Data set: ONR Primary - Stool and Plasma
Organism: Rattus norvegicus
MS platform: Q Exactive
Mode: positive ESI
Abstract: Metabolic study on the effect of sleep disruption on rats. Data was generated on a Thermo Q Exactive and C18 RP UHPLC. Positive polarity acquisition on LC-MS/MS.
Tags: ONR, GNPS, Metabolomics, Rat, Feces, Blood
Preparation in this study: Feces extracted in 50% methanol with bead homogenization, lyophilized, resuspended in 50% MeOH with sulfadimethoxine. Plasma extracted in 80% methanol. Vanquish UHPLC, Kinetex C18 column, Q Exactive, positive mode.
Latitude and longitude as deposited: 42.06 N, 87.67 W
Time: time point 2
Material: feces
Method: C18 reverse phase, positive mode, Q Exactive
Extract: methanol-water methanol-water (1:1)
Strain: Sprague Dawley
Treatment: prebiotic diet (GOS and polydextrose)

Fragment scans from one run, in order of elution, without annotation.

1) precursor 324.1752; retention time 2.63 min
181.0969 (100.0)
324.1794 (30.5)
163.0865 (12.5)
261.1474 (5.1)
126.0912 (4.6)
182.1004 (4.5)
86.0968 (4.1)
84.0814 (3.8)
243.1375 (3.5)
72.0813 (2.6)
305.1805 (2.4)
208.8116 (2.4)
166.0857 (2.3)
182.8227 (2.3)
69.0705 (2.3)
143.8629 (2.2)
111.8980 (2.0)
107.8644 (2.0)

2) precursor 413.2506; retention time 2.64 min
413.2548 (100.0)
110.0716 (15.8)
86.0970 (12.7)
70.0655 (8.7)
133.0285 (7.6)
185.8613 (7.4)
69.0230 (6.7)
84.0812 (6.4)
105.0046 (6.3)
104.0376 (6.2)
50.9293 (6.1)

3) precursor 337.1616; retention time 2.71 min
337.1615 (100.0)
86.0968 (9.1)
129.1018 (6.1)
319.1507 (5.5)
84.0811 (5.1)
321.3496 (3.9)
139.0492 (3.5)
172.8468 (3.2)
149.0586 (3.2)
81.0704 (3.1)
57.9701 (2.7)
153.0903 (2.7)

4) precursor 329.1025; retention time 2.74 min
329.1028 (100.0)
311.0915 (13.0)
86.0968 (8.8)
70.0657 (7.8)
311.2012 (7.3)
84.0815 (6.9)
142.0865 (6.5)
131.0855 (6.4)
159.1156 (6.0)
208.0053 (5.9)
283.1677 (5.9)
298.8921 (5.5)
290.8452 (5.3)
194.9926 (4.9)
65.0787 (4.9)
101.8688 (4.7)
91.0547 (4.3)

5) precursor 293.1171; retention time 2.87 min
293.1139 (100.0)
275.1060 (75.7)
251.1063 (25.7)
257.0954 (16.0)
265.1219 (14.6)
247.1112 (13.8)
84.0814 (10.3)
250.0988 (9.0)
229.1013 (7.6)
249.0895 (6.5)
233.0958 (6.4)
276.1098 (6.4)
247.0742 (5.1)
146.0724 (4.2)
145.0645 (4.1)
232.0882 (3.8)
168.1022 (3.7)
223.0740 (3.7)
86.0969 (3.4)
260.0829 (3.1)
237.0910 (3.0)
224.0827 (2.8)

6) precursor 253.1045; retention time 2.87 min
253.1046 (100.0)
95.0859 (11.2)
217.1219 (8.3)
207.1012 (5.9)
107.0861 (5.8)
86.0971 (5.4)
119.0862 (5.3)
235.1321 (5.2)
97.0653 (5.2)
171.1161 (5.2)
93.0703 (5.1)
81.0701 (5.0)
157.1010 (4.9)
99.9825 (4.7)
95.0494 (4.7)
91.0547 (4.6)
137.0595 (4.5)
109.9165 (4.4)
115.0386 (4.2)
169.1016 (3.9)
146.8547 (3.7)
121.8726 (3.6)

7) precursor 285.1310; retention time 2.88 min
285.1309 (100.0)
267.1745 (11.1)
183.0281 (9.8)
95.0858 (9.0)
225.1284 (6.4)
86.0966 (5.5)
169.1004 (5.5)
119.0860 (5.3)
183.1174 (5.0)
121.0653 (4.9)
180.1267 (4.9)
81.0702 (4.8)
84.0813 (4.8)
100.0149 (4.4)
133.0285 (4.3)
255.8640 (4.3)
123.0447 (4.3)
151.0755 (4.2)

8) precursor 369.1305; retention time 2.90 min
369.1347 (100.0)
84.0813 (24.4)
86.0969 (15.7)
121.0645 (11.4)
351.1772 (11.1)
350.1599 (11.1)
268.1526 (10.9)
271.1683 (9.6)
70.0659 (9.2)
79.0329 (8.5)

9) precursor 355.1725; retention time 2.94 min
355.1729 (100.0)
337.1628 (13.2)
84.0813 (7.8)
86.0970 (7.4)
130.0867 (4.8)
317.9436 (4.8)
117.9250 (4.7)
81.0702 (4.3)
109.9542 (4.3)
104.0505 (4.1)
136.0474 (4.1)
81.9079 (4.0)

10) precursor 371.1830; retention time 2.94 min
371.1826 (100.0)
86.0968 (12.2)
353.1516 (6.4)
84.0813 (6.2)
149.0967 (6.0)
283.7312 (5.8)
72.0815 (5.7)
85.0160 (5.2)
83.0864 (5.0)
73.0211 (4.9)
75.0973 (4.6)
81.0703 (4.3)

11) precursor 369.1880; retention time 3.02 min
369.1880 (100.0)
351.1793 (7.5)
277.1399 (5.8)
114.0661 (5.1)
169.1263 (4.9)
84.0811 (4.8)
246.0953 (4.6)
86.0971 (4.5)
149.0571 (4.0)
81.0703 (3.6)

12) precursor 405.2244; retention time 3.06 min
405.2261 (100.0)
387.2153 (10.5)
388.2202 (1.5)
133.0003 (1.2)
86.0969 (1.2)

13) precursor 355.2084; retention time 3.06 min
355.2092 (100.0)
338.1018 (8.7)
337.1624 (8.4)
194.0814 (7.1)
84.0814 (6.7)
273.1487 (6.6)
337.2009 (6.0)
279.1045 (4.6)
319.1882 (4.5)
55.0550 (4.3)
114.0900 (4.0)
86.0968 (3.7)
227.1422 (3.7)
185.0333 (3.5)
252.7338 (3.5)
161.8396 (3.4)
121.1016 (3.2)
150.9794 (2.8)
82.9538 (2.6)

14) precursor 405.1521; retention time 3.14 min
387.1770 (100.0)
308.1668 (57.6)

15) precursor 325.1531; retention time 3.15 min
202.0837 (100.0)
325.1553 (55.9)
164.0705 (25.7)
146.0575 (20.2)
182.0810 (16.0)
224.1257 (13.6)
55.0550 (5.0)
126.0915 (5.0)
203.0869 (5.0)
150.0549 (4.9)
307.1136 (4.8)
184.0732 (4.5)
83.0497 (4.2)
223.1234 (4.1)
307.1497 (3.8)
289.1801 (3.2)
307.1926 (3.1)
83.0859 (3.0)
99.0443 (2.7)
250.0517 (2.4)
145.1011 (2.4)
119.0849 (2.2)

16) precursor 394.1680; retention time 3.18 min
394.1678 (100.0)
348.1623 (23.3)
322.1474 (17.5)
84.0812 (13.5)
376.1563 (9.4)
190.0853 (7.7)
70.0652 (6.2)

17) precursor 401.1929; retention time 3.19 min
84.0815 (100.0)
86.0971 (64.6)
72.0812 (62.0)
101.0596 (53.8)
193.7715 (52.5)
243.7836 (48.9)
148.9228 (48.8)
81.0702 (47.8)
203.0687 (47.7)
157.9177 (43.8)
139.0709 (43.2)
54.0548 (37.6)

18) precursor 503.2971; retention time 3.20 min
503.2993 (100.0)
84.0813 (11.7)
86.0971 (9.6)
70.0658 (4.7)

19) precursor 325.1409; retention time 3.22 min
202.0836 (100.0)
325.1379 (51.6)
146.0577 (19.7)
160.0752 (15.3)
84.0813 (5.8)
289.1795 (5.1)
116.0347 (4.3)
281.1623 (4.3)
184.0737 (3.9)
307.1144 (3.6)
125.0961 (3.6)
203.0880 (3.4)
107.0496 (3.2)
93.0707 (3.0)
271.1681 (3.0)
307.1535 (2.7)
86.0968 (2.5)
85.0288 (2.4)
243.1740 (2.4)
133.0640 (2.3)
107.0856 (2.2)
133.1010 (2.2)

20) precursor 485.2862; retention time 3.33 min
485.2886 (100.0)
110.0716 (15.4)
206.1173 (14.4)
156.0766 (11.7)
70.0658 (11.0)
466.3337 (8.3)
84.0813 (7.7)
284.1801 (5.9)
130.0858 (5.5)
178.9630 (5.3)
402.7059 (5.2)
127.8811 (5.1)

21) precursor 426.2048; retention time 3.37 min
180.1018 (100.0)
246.0846 (14.3)
426.2086 (10.8)
84.0813 (7.8)
181.1049 (7.7)
305.1857 (6.1)
297.1240 (5.7)
126.0917 (4.5)
89.0601 (4.1)
130.0865 (3.6)
86.0971 (3.0)
325.1551 (2.8)
83.0860 (2.8)
109.1012 (2.4)
330.1791 (2.1)

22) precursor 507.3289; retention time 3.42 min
507.3308 (100.0)
86.0969 (10.7)
84.0813 (5.6)
480.1328 (4.8)
502.3788 (4.2)
58.9574 (4.0)
111.8924 (3.9)

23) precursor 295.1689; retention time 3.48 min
249.1636 (100.0)
295.1717 (67.3)
207.1164 (14.8)
250.1668 (13.3)
267.1379 (11.9)
209.1319 (11.8)
221.1327 (8.1)
81.0703 (7.7)
253.0861 (7.2)
193.1014 (6.0)
234.1399 (5.9)
119.0856 (5.6)
107.0858 (5.5)
105.0700 (5.3)
181.1010 (5.3)
85.0402 (4.9)
195.1166 (4.8)
113.0599 (4.4)
220.1255 (4.2)
157.1008 (4.1)
93.0702 (3.8)
179.0855 (3.8)

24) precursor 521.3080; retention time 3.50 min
521.3068 (100.0)
503.2986 (21.6)
86.0971 (12.5)
137.0593 (11.2)
179.8061 (7.8)
213.1100 (7.1)
91.9018 (6.7)

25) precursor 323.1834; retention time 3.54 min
323.1838 (100.0)
305.1738 (21.1)
231.1366 (11.0)
81.0704 (10.9)
287.1628 (10.6)
95.0856 (10.3)
119.0859 (9.6)
185.1323 (9.5)
121.0649 (9.4)
93.0700 (9.0)
155.0851 (8.8)
107.0853 (8.7)
305.1385 (8.6)
131.0851 (8.6)
159.1163 (8.5)
55.0550 (8.4)
84.0813 (8.0)
67.0547 (7.5)
105.0702 (7.4)
123.0806 (7.3)
277.1785 (7.3)
157.1012 (7.2)

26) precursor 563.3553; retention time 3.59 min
563.3574 (100.0)
180.1015 (12.4)
180.0649 (12.2)
286.1065 (7.2)
86.0966 (6.3)
70.0657 (6.0)
93.9772 (6.0)

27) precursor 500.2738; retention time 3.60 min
500.2734 (100.0)
209.1049 (17.7)
208.0954 (17.0)
164.0702 (16.2)
84.0811 (11.8)
140.0684 (10.1)
287.2966 (8.2)
245.1748 (7.3)
55.0548 (6.2)

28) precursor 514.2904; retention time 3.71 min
514.2900 (100.0)
222.1121 (93.2)
178.0861 (14.2)
223.1182 (9.3)
373.1740 (4.0)
470.2616 (3.8)
429.8304 (3.4)
185.0570 (3.3)
213.0331 (2.9)
121.1010 (2.7)

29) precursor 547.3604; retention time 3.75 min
547.3679 (100.0)
302.1971 (31.1)
303.2018 (22.5)
70.0660 (7.5)

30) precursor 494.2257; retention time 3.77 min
202.0837 (100.0)
494.2242 (68.3)
325.1498 (10.3)
147.0657 (9.1)
369.1401 (7.0)
313.1513 (5.7)
146.0572 (5.3)
203.0875 (4.5)
191.0551 (3.0)
471.1337 (2.6)
184.0739 (2.4)
213.8548 (2.0)

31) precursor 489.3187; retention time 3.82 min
489.3221 (100.0)
84.0812 (9.4)
130.0868 (7.1)
107.0856 (6.2)
140.0685 (6.1)
109.1017 (5.9)
259.2018 (5.7)
121.1012 (5.5)
121.0649 (5.3)
95.0862 (5.3)
256.0236 (4.6)
81.0702 (4.5)
405.3419 (4.4)
418.4968 (4.3)
141.9890 (4.3)
477.0717 (4.2)
296.8254 (4.0)
61.0055 (4.0)

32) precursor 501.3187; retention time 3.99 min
501.3254 (100.0)
159.1168 (5.0)
133.1006 (4.8)
67.0548 (3.9)
272.2526 (3.7)
137.0601 (3.6)
126.0919 (3.5)
119.0856 (3.3)
123.0807 (3.1)

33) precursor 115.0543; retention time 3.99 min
72.9377 (100.0)
115.0544 (77.0)
90.9481 (44.5)
108.9584 (12.0)
74.9381 (11.7)
55.9352 (11.2)
73.9381 (9.1)
92.9485 (6.9)
70.0658 (4.2)
91.9484 (3.9)
69.0706 (2.8)
56.9655 (2.5)
71.0298 (2.1)

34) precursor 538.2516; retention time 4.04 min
478.2308 (100.0)
315.1674 (22.6)
538.2502 (13.9)
479.2346 (11.5)
148.0736 (4.6)
341.1830 (3.7)
479.1639 (3.2)
206.1017 (2.7)
62.9270 (2.1)

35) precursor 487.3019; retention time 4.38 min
487.2989 (100.0)
95.0858 (11.0)
107.0858 (8.4)
355.1878 (7.3)
185.1324 (7.3)
121.1011 (6.7)
109.1008 (5.4)
81.0702 (5.3)
119.0859 (5.1)
159.1161 (5.0)
173.1334 (5.0)
130.0868 (4.8)
145.1006 (4.8)
197.1290 (4.4)
69.0708 (4.4)
105.0697 (4.2)
467.0815 (4.2)
147.1171 (4.2)
175.1106 (4.1)
294.9132 (4.1)
199.1495 (3.9)
83.0859 (3.5)

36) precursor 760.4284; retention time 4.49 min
343.1651 (100.0)
140.0681 (17.5)
344.1686 (11.1)
237.0474 (4.9)
692.5904 (4.4)
239.9789 (4.1)
157.0174 (3.8)

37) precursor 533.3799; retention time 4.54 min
533.3862 (100.0)
363.2529 (11.1)
347.2561 (7.9)
362.2357 (6.7)
213.1253 (5.7)
209.1156 (5.4)
404.6955 (5.3)
351.6912 (5.1)
91.0651 (4.6)

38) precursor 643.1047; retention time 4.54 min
437.0837 (100.0)
230.0188 (35.0)
180.1019 (15.3)
407.0746 (13.1)
246.0492 (10.3)
438.0896 (9.9)
408.0850 (9.8)
212.0086 (7.3)
245.0417 (6.6)
167.0703 (6.5)
169.1253 (5.4)
249.8499 (5.3)
92.9045 (4.4)
71.0706 (4.0)
57.0008 (3.8)

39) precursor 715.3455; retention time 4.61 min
369.1666 (100.0)
351.1571 (34.4)
370.1700 (10.1)
373.1187 (4.6)
586.8352 (4.4)
651.1849 (4.2)
264.1666 (3.7)
156.9603 (3.6)
124.1551 (3.3)
94.0818 (3.3)
115.9299 (3.3)
105.0976 (3.3)
61.0184 (2.8)

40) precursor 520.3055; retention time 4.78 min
520.3033 (100.0)
196.9625 (7.9)
177.7843 (7.4)
292.0162 (6.9)
126.9413 (6.8)
141.9972 (6.6)
81.0704 (5.9)
87.9314 (5.6)
56.9542 (4.9)

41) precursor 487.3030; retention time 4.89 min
469.2937 (100.0)
451.2791 (67.2)
109.1015 (63.3)
81.0705 (57.4)
135.1168 (48.2)
93.0704 (47.7)
133.1012 (45.4)
173.1327 (45.1)
123.1165 (44.6)
121.1013 (42.7)
147.1156 (42.4)
145.1008 (41.9)
109.0648 (36.1)
161.1333 (35.9)
107.0859 (35.8)
157.1008 (35.3)
95.0860 (32.6)
169.1717 (31.8)
119.0858 (31.0)
163.0490 (30.2)
95.0499 (26.6)

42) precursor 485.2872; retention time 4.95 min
485.2825 (100.0)
251.1803 (15.9)
467.2715 (12.8)
95.0860 (12.1)
135.1166 (10.5)
149.0966 (10.4)
185.1322 (9.2)
109.1022 (8.6)
269.1881 (8.4)
449.2644 (8.3)
93.0707 (8.0)
353.8465 (7.6)
466.3165 (7.5)
180.1000 (7.4)
77.9207 (6.5)

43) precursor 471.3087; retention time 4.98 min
471.3047 (100.0)
95.0860 (24.7)
109.1015 (22.9)
107.0858 (19.2)
81.0704 (13.5)
453.2998 (11.6)
159.1170 (11.0)
121.1018 (10.9)
119.0853 (10.5)
145.1013 (10.3)
105.0704 (10.0)
147.1167 (9.9)
69.0705 (9.1)
175.1485 (8.2)
93.0707 (8.1)
111.0805 (7.4)
173.1327 (7.2)
187.1481 (7.2)
213.1630 (6.6)
143.0852 (6.6)
133.1013 (5.8)
99.0819 (5.5)

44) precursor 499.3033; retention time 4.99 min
499.2973 (100.0)
481.2910 (14.0)
315.7523 (4.9)
458.9706 (4.6)
199.0239 (4.1)
83.0862 (3.9)
62.0110 (3.8)
121.1167 (3.7)
55.0548 (3.6)

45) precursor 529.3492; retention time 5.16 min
529.3546 (100.0)
511.3398 (11.9)
345.2386 (5.4)
343.2243 (4.9)
361.2343 (4.4)
476.2921 (4.2)
347.2563 (4.0)
201.1817 (3.5)
189.9936 (3.4)
91.0734 (3.3)

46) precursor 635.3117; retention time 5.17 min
349.1431 (100.0)
367.1539 (45.9)
224.0594 (19.6)
510.2273 (16.3)
456.2181 (13.6)
331.1335 (13.5)
242.0695 (12.1)
385.1444 (10.9)
343.1396 (7.1)
350.1467 (6.8)
635.3141 (5.6)
368.1579 (5.3)
361.1426 (5.1)
180.1015 (4.6)
372.1597 (4.4)
254.0702 (4.3)
140.0682 (3.8)
312.9061 (2.3)
242.0490 (2.3)
247.0746 (2.2)
406.7846 (2.1)
441.7522 (2.1)

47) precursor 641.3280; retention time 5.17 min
224.0656 (100.0)
337.1495 (78.8)
212.0654 (35.3)
315.1676 (24.8)
349.1475 (13.5)
338.1522 (7.9)
225.0696 (6.2)
355.1611 (4.3)
337.1897 (3.8)
516.0771 (3.0)
268.1242 (2.6)
64.9050 (2.5)
109.9252 (2.5)

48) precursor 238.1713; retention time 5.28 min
223.1480 (100.0)
238.1714 (57.9)
215.1192 (19.8)
224.1244 (15.5)
206.1140 (11.1)
224.1520 (8.0)
56.9655 (7.0)
95.0859 (4.4)
197.1082 (3.5)
81.0708 (3.3)
107.0856 (2.8)
181.1006 (2.8)
109.1014 (2.8)

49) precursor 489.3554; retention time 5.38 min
489.3611 (100.0)
81.0705 (10.0)
95.0858 (9.0)
119.0864 (8.1)
121.1018 (7.8)
161.1325 (7.8)
109.1018 (7.7)
132.1017 (7.2)
230.1909 (6.6)
101.0237 (6.3)
262.0856 (6.0)

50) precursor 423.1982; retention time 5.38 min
423.1967 (100.0)
95.0858 (15.1)
109.1014 (14.2)
81.0706 (12.2)
121.1010 (10.0)
159.1168 (9.7)
145.1011 (8.9)
171.1172 (8.2)
185.1327 (8.0)
147.1175 (7.6)
149.0963 (7.3)
165.0909 (7.2)
201.1631 (7.2)
213.1641 (6.9)
211.1496 (6.9)
173.1322 (6.7)
119.0860 (6.6)
93.0704 (6.4)
69.0706 (6.1)
149.1323 (6.1)
405.3132 (6.0)
187.1480 (5.8)

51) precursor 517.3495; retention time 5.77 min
517.3450 (100.0)
187.1121 (5.5)
329.2082 (4.8)
373.2352 (4.0)
81.0701 (3.3)
214.8011 (3.3)
329.9119 (3.1)
395.6856 (2.9)
95.0497 (2.6)

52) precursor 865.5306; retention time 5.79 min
80.9484 (100.0)
473.2396 (39.5)
437.2626 (12.0)
82.9454 (9.7)
660.5547 (7.3)
294.9437 (6.8)
240.9018 (6.6)
68.0752 (5.7)
63.9041 (5.6)

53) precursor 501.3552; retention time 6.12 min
501.3575 (100.0)
331.2586 (10.7)
314.2698 (4.8)
121.0139 (4.8)
93.0354 (3.9)
58.0192 (3.3)

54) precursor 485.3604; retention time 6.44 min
485.3671 (100.0)
80.9483 (14.0)
150.0443 (6.7)
57.0793 (5.3)

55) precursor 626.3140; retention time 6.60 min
261.1485 (100.0)
243.1368 (35.2)
99.0445 (13.5)
389.3070 (9.9)
399.0929 (8.5)
313.0048 (8.4)
142.8231 (7.9)
237.8670 (7.7)
142.9863 (6.9)
79.8883 (6.6)

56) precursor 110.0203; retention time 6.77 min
87.0045 (100.0)
67.0549 (23.2)
96.0098 (22.7)
97.0100 (12.9)
88.0048 (12.8)
81.0704 (7.3)
72.9378 (5.0)
67.9355 (4.4)
90.9482 (4.0)
55.0550 (3.9)
86.0070 (3.9)
68.9433 (3.8)
69.0705 (3.1)
105.0035 (2.9)
77.9990 (2.6)
79.0550 (2.3)
106.0152 (2.3)

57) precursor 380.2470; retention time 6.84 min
339.2206 (100.0)
357.2315 (62.5)
375.2424 (24.0)
321.2079 (23.9)
357.1918 (7.1)
371.3383 (6.5)
340.2238 (6.3)
380.2469 (6.1)
185.1323 (5.6)
265.0459 (5.4)
245.3057 (5.2)
228.9894 (5.2)
181.0722 (4.7)
97.9501 (4.7)
50.0063 (3.9)

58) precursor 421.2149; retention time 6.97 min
393.1947 (100.0)
416.2096 (16.8)
375.1838 (13.9)
339.2190 (13.0)
357.2300 (11.4)
394.1970 (9.8)
343.1147 (5.3)
321.2105 (4.4)
312.7637 (4.3)
146.9819 (3.7)
56.0655 (3.6)

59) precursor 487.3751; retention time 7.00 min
487.3765 (100.0)
445.2673 (9.2)
375.3293 (7.7)
149.0954 (7.3)
256.2260 (7.0)
50.0467 (5.3)
54.0193 (5.2)

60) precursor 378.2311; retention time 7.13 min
355.2159 (100.0)
337.2042 (34.3)
373.2253 (16.3)
356.2203 (8.9)
222.7897 (5.5)
140.9818 (5.1)
58.0389 (4.0)
56.9862 (3.9)
